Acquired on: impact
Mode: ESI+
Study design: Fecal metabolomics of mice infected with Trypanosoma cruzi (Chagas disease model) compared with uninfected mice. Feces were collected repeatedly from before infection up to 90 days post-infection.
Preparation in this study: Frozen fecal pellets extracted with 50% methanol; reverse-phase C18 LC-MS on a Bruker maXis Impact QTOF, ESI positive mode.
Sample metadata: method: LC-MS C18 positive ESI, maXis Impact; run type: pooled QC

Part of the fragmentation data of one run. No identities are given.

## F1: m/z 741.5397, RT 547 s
ABUNDANT (> 50 %): 117.098 / 380.251 / 409.270 / 467.312
LESS ABUNDANT (10–50 %): 99.087 / 157.110 / 175.140 / 313.197 / 438.294 / 447.290 / 467.816 / 496.339 / 496.838 / 505.334 / 525.350 / 554.371 / 621.415 / 737.491

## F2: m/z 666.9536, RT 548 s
ABUNDANT (> 50 %): 87.051
LESS ABUNDANT (10–50 %): 99.086 / 117.096 / 175.138 / 203.134 / 261.170 / 341.199 / 417.251 / 418.261 / 646.431 / 646.931
LOW ABUNDANCE (≤ 10 %): 533.334 / 664.456

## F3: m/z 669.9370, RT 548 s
ABUNDANT (> 50 %): 669.932
LESS ABUNDANT (10–50 %): 87.049 / 203.132
LOW ABUNDANCE (≤ 10 %): 117.096 / 133.091 / 139.078 / 157.126 / 175.139 / 184.895 / 409.270 / 554.874 / 646.431 / 646.929

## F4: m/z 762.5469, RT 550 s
ABUNDANT (> 50 %): 117.097 / 175.137 / 233.178 / 438.293 / 447.295 / 467.313 / 496.334 / 505.337 / 563.374 / 679.460 / 737.509
LESS ABUNDANT (10–50 %): 99.087 / 157.127 / 389.252 / 409.271 / 438.795 / 525.863 / 621.419

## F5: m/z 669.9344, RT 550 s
ABUNDANT (> 50 %): 669.934
LESS ABUNDANT (10–50 %): 87.051
LOW ABUNDANCE (≤ 10 %): 117.095 / 175.140 / 184.893 / 203.135 / 409.269 / 417.252 / 458.830 / 563.360 / 646.430 / 646.930

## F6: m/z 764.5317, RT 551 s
ABUNDANT (> 50 %): 764.527
LESS ABUNDANT (10–50 %): 117.098 / 175.138 / 186.128 / 380.250 / 389.255 / 409.268 / 438.290 / 447.295 / 467.315 / 467.817 / 496.335 / 505.341 / 525.355 / 554.374 / 621.424 / 679.458 / 737.503

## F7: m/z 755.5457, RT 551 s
ABUNDANT (> 50 %): 117.096 / 175.137
LESS ABUNDANT (10–50 %): 99.088 / 115.084 / 137.113 / 157.129 / 186.130 / 233.179 / 389.254 / 438.292 / 447.294 / 467.310 / 467.811 / 505.336 / 563.379 / 621.419 / 679.465 / 737.504

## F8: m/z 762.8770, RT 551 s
ABUNDANT (> 50 %): 117.097 / 175.138 / 389.252 / 438.289 / 447.296 / 467.313 / 679.461 / 737.505
LESS ABUNDANT (10–50 %): 87.050 / 115.080 / 157.126 / 233.180 / 380.249 / 409.274 / 496.333 / 505.333 / 563.375 / 621.420

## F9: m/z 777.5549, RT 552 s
ABUNDANT (> 50 %): 117.096 / 175.137 / 233.182 / 607.402 / 679.458
LESS ABUNDANT (10–50 %): 108.091 / 137.110 / 431.275 / 433.283 / 438.286 / 447.295 / 460.303 / 496.332 / 505.340 / 547.363 / 554.378 / 563.378 / 621.417

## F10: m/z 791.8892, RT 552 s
ABUNDANT (> 50 %): 99.086 / 117.097 / 157.129 / 175.139 / 233.180
LESS ABUNDANT (10–50 %): 186.134 / 215.148 / 389.253 / 447.294 / 482.314 / 505.345 / 525.353 / 540.357 / 569.389 / 593.384 / 621.414 / 737.503 / 767.513

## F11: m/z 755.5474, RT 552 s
ABUNDANT (> 50 %): 117.097 / 175.138 / 233.179
LESS ABUNDANT (10–50 %): 99.088 / 108.091 / 157.109 / 186.128 / 389.258 / 409.271 / 429.284 / 438.284 / 438.793 / 447.299 / 467.312 / 505.334 / 563.372 / 621.419 / 679.467

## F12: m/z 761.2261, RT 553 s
ABUNDANT (> 50 %): 757.522 / 758.024
LESS ABUNDANT (10–50 %): 117.097 / 157.127 / 175.137 / 389.253 / 409.272 / 438.292 / 447.297 / 467.312 / 496.331 / 505.336 / 525.358 / 554.371 / 621.419 / 737.505 / 758.527 / 759.021
